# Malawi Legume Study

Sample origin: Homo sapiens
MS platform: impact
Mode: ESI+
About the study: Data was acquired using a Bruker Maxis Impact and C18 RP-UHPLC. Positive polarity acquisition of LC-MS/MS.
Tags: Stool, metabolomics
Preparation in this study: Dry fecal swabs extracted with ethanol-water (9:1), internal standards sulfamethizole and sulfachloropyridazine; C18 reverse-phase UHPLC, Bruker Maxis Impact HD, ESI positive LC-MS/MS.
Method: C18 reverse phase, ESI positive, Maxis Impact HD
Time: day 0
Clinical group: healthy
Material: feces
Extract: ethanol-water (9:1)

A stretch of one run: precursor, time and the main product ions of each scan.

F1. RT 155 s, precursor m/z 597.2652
productMz: [116.073, 120.082, 138.059, 139.064, 144.072, 163.063, 168.066, 186.080, 204.089, 205.090, 215.139, 249.125, 330.178, 366.137, 463.125, 463.260, 464.260, 595.162]
intensity: [12, 14, 57, 10, 17, 12, 53, 14, 100, 15, 24, 12, 15, 65, 11, 50, 11, 15]

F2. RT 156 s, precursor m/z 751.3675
productMz: [126.062, 138.058, 144.068, 168.069, 186.079, 199.109, 199.186, 200.117, 204.088, 217.084, 312.191, 366.139, 367.143, 426.232, 527.280, 527.322, 545.292, 546.298]
intensity: [19, 100, 14, 21, 23, 14, 11, 14, 68, 13, 12, 88, 25, 7, 8, 8, 28, 8]

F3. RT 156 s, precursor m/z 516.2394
productMz: [85.033, 86.101, 91.040, 116.074, 120.086, 126.060, 138.059, 139.050, 144.069, 168.068, 186.079, 199.184, 204.089, 215.120, 246.078, 348.192, 463.264, 495.189]
intensity: [18, 15, 11, 11, 11, 24, 100, 13, 18, 21, 33, 13, 44, 10, 10, 11, 18, 12]

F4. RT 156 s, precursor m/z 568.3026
productMz: [119.054, 140.006, 147.047, 148.050, 160.116, 161.118, 162.065, 276.208, 314.155, 339.045, 377.988, 422.240, 430.020, 471.695, 489.935, 508.423, 530.264, 568.297]
intensity: [10, 7, 84, 8, 28, 17, 7, 39, 10, 7, 9, 24, 10, 7, 7, 11, 8, 100]

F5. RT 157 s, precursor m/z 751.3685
productMz: [126.060, 138.059, 144.070, 168.068, 171.117, 186.078, 199.109, 204.089, 205.091, 294.181, 366.140, 367.143, 426.237, 528.273, 545.293, 546.295, 670.341, 751.366]
intensity: [11, 55, 6, 45, 7, 19, 11, 63, 7, 7, 100, 20, 7, 8, 33, 10, 10, 11]

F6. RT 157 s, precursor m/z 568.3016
productMz: [119.050, 147.047, 148.045, 160.117, 161.117, 165.026, 188.114, 259.200, 276.209, 277.214, 282.023, 333.684, 370.966, 422.123, 422.232, 423.253, 464.234, 568.304]
intensity: [8, 61, 8, 33, 11, 6, 7, 8, 38, 12, 6, 6, 6, 6, 7, 6, 8, 100]

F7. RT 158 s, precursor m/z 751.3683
productMz: [138.058, 144.068, 168.069, 169.072, 181.100, 186.078, 199.111, 204.090, 228.138, 366.139, 367.145, 426.236, 545.295, 546.310, 589.818, 670.331, 670.848, 751.377]
intensity: [31, 11, 57, 8, 8, 14, 7, 55, 7, 100, 15, 6, 25, 8, 7, 6, 11, 14]

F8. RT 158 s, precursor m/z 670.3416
productMz: [84.049, 126.058, 138.058, 139.058, 144.068, 168.067, 186.077, 187.149, 204.012, 204.088, 206.082, 215.139, 312.191, 520.358, 528.276, 545.293, 546.292, 622.031]
intensity: [11, 32, 31, 13, 15, 21, 24, 16, 11, 100, 10, 8, 12, 11, 9, 17, 11, 16]

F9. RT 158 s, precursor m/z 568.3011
productMz: [125.098, 147.045, 147.071, 160.115, 161.117, 169.134, 172.139, 267.088, 275.093, 276.211, 277.209, 405.471, 422.239, 423.252, 453.142, 461.498, 464.233, 568.304]
intensity: [8, 33, 7, 22, 8, 7, 5, 5, 6, 25, 12, 5, 12, 11, 6, 5, 6, 100]

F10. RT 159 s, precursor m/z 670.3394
productMz: [75.047, 126.061, 138.057, 168.069, 186.078, 187.078, 199.110, 204.088, 205.090, 215.142, 231.019, 330.177, 399.056, 407.171, 407.288, 545.299, 622.023, 666.347]
intensity: [5, 18, 22, 14, 18, 4, 6, 100, 22, 9, 6, 5, 5, 5, 5, 10, 13, 5]

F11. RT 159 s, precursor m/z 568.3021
productMz: [119.059, 138.059, 147.046, 160.116, 161.114, 172.150, 222.122, 229.050, 258.195, 276.210, 403.999, 422.210, 422.240, 462.952, 464.102, 498.268, 537.500, 568.302]
intensity: [8, 10, 55, 34, 11, 9, 12, 8, 16, 33, 12, 8, 8, 9, 10, 12, 10, 100]

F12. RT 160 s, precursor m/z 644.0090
productMz: [126.058, 177.061, 186.145, 306.029, 329.156, 350.009, 355.212, 374.093, 490.852, 532.951, 540.190, 551.060, 558.173, 590.049, 634.179, 641.526, 642.246, 644.010]
intensity: [11, 7, 6, 6, 7, 6, 6, 6, 7, 7, 6, 7, 8, 6, 6, 8, 8, 100]

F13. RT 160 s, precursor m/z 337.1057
productMz: [110.044, 116.075, 121.040, 153.070, 176.109, 247.058, 261.037, 265.103, 278.146, 282.687, 285.945, 288.893, 303.058, 310.109, 333.052, 333.726, 335.148, 337.106]
intensity: [8, 6, 7, 6, 18, 6, 9, 7, 7, 6, 6, 8, 6, 6, 6, 8, 6, 100]

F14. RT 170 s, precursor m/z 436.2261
productMz: [86.099, 119.052, 129.141, 147.050, 151.046, 155.019, 204.108, 221.149, 259.026, 268.048, 275.176, 291.067, 292.202, 348.129, 349.125, 356.075, 419.206, 434.666]
intensity: [12, 17, 16, 100, 11, 12, 48, 15, 13, 13, 16, 13, 64, 23, 13, 12, 19, 12]

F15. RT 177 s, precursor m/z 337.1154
productMz: [142.046, 159.002, 194.122, 229.107, 235.259, 241.091, 244.011, 244.110, 253.978, 261.860, 263.063, 271.879, 275.123, 298.156, 312.907, 317.079, 331.108, 331.223]
intensity: [58, 54, 48, 66, 78, 52, 52, 70, 68, 58, 52, 54, 58, 44, 66, 60, 44, 100]

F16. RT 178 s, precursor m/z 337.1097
productMz: [84.963, 111.120, 153.129, 171.116, 200.077, 218.899, 219.009, 223.008, 229.012, 234.172, 241.174, 258.046, 285.156, 285.944, 294.099, 314.204, 314.926, 333.217]
intensity: [41, 54, 50, 57, 43, 50, 61, 43, 80, 48, 67, 74, 54, 46, 100, 46, 59, 43]

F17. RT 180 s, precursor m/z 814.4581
productMz: [148.128, 255.210, 256.213, 405.165, 435.274, 451.846, 545.339, 565.446, 574.382, 575.381, 592.375, 592.742, 634.387, 635.141, 666.988, 754.447, 755.449, 814.464]
intensity: [6, 15, 8, 7, 6, 10, 10, 7, 23, 8, 14, 6, 7, 10, 6, 28, 15, 100]

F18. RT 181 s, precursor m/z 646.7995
productMz: [277.897, 281.130, 345.212, 351.087, 360.885, 366.123, 410.091, 457.205, 494.993, 527.256, 535.761, 566.261, 592.838, 616.796, 637.374, 643.970, 644.016, 646.802]
intensity: [9, 10, 10, 10, 10, 13, 12, 14, 9, 15, 11, 9, 10, 13, 12, 15, 52, 100]

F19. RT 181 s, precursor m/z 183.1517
productMz: [94.972, 97.030, 97.973, 113.966, 118.054, 122.951, 129.079, 131.979, 133.052, 138.027, 141.958, 145.991, 156.142, 159.972, 177.986, 179.109, 181.053, 183.154]
intensity: [5, 6, 5, 8, 6, 6, 6, 4, 5, 6, 7, 3, 100, 17, 8, 4, 5, 26]

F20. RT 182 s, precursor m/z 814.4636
productMz: [161.139, 178.135, 271.076, 327.404, 336.064, 431.472, 485.663, 521.134, 536.906, 592.382, 593.387, 651.442, 667.926, 754.455, 755.450, 792.939, 811.583, 814.458]
intensity: [31, 10, 9, 9, 10, 10, 11, 10, 10, 19, 10, 11, 10, 20, 10, 9, 10, 100]

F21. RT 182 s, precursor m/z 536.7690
productMz: [97.038, 216.143, 229.158, 231.068, 242.071, 319.902, 412.466, 414.330, 416.453, 439.075, 452.083, 452.145, 463.069, 527.765, 528.265, 528.766, 532.286, 534.217]
intensity: [10, 10, 9, 9, 10, 8, 8, 18, 9, 8, 14, 10, 10, 100, 53, 13, 8, 9]

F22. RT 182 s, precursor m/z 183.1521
productMz: [84.964, 85.071, 113.966, 141.946, 141.962, 156.141, 157.137, 159.971, 161.104, 164.003, 177.982, 183.153]
intensity: [7, 10, 10, 9, 8, 100, 7, 35, 19, 9, 5, 71]

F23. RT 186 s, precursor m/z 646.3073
productMz: [196.143, 211.077, 286.013, 292.097, 331.970, 335.409, 349.335, 461.241, 462.528, 484.056, 487.144, 505.223, 555.564, 561.922, 596.886, 628.813, 637.531, 644.009]
intensity: [10, 10, 11, 9, 10, 12, 14, 13, 11, 10, 10, 13, 10, 10, 11, 10, 10, 100]

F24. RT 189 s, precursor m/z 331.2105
productMz: [116.071, 133.106, 136.064, 151.078, 177.999, 207.124, 218.875, 220.130, 223.888, 239.147, 242.867, 270.921, 270.943, 281.755, 282.932, 329.148, 329.190, 331.209]
intensity: [6, 8, 5, 9, 7, 6, 6, 6, 6, 6, 6, 9, 6, 8, 6, 9, 17, 100]

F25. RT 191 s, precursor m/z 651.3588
productMz: [143.085, 165.096, 228.104, 255.215, 264.124, 311.176, 331.090, 359.195, 525.011, 545.350, 574.370, 592.380, 593.384, 598.326, 633.364, 634.391, 635.422, 651.350]
intensity: [19, 18, 19, 51, 26, 25, 25, 29, 18, 20, 30, 100, 55, 20, 34, 27, 19, 53]

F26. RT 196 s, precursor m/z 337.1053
productMz: [86.101, 198.047, 202.057, 223.037, 229.100, 232.091, 245.020, 246.011, 256.116, 266.067, 267.984, 268.991, 318.180, 331.220, 332.220, 332.865, 335.175, 337.109]
intensity: [10, 8, 7, 8, 9, 7, 8, 7, 7, 10, 9, 8, 10, 13, 12, 7, 12, 100]

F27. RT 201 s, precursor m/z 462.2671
productMz: [156.024, 169.033, 187.113, 199.156, 229.019, 262.035, 270.211, 299.142, 305.257, 323.088, 331.186, 337.219, 343.670, 374.335, 375.454, 381.117, 444.152, 462.269]
intensity: [53, 67, 57, 100, 51, 49, 59, 55, 59, 57, 55, 49, 84, 80, 63, 59, 51, 80]

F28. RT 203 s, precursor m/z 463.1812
productMz: [117.005, 120.088, 131.072, 237.983, 242.159, 251.104, 276.079, 322.820, 352.120, 381.089, 382.192, 383.032, 401.278, 421.016, 429.480, 432.158, 461.287, 463.185]
intensity: [6, 5, 6, 6, 6, 6, 5, 7, 6, 7, 5, 9, 7, 7, 9, 8, 8, 100]

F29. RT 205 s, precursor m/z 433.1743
productMz: [143.087, 152.026, 159.121, 189.030, 226.117, 238.121, 261.170, 269.001, 276.208, 283.084, 324.209, 355.075, 393.959, 414.030, 422.968, 430.760, 431.053, 433.178]
intensity: [8, 9, 8, 9, 8, 8, 8, 10, 13, 9, 9, 8, 9, 8, 8, 10, 10, 100]

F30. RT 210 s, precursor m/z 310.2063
productMz: [85.009, 85.033, 109.106, 117.098, 149.098, 158.995, 166.068, 185.135, 221.092, 237.105, 251.107, 258.932, 267.052, 270.919, 271.073, 271.135, 276.017, 296.160]
intensity: [27, 100, 24, 45, 51, 23, 24, 24, 30, 24, 28, 30, 25, 24, 29, 24, 33, 29]
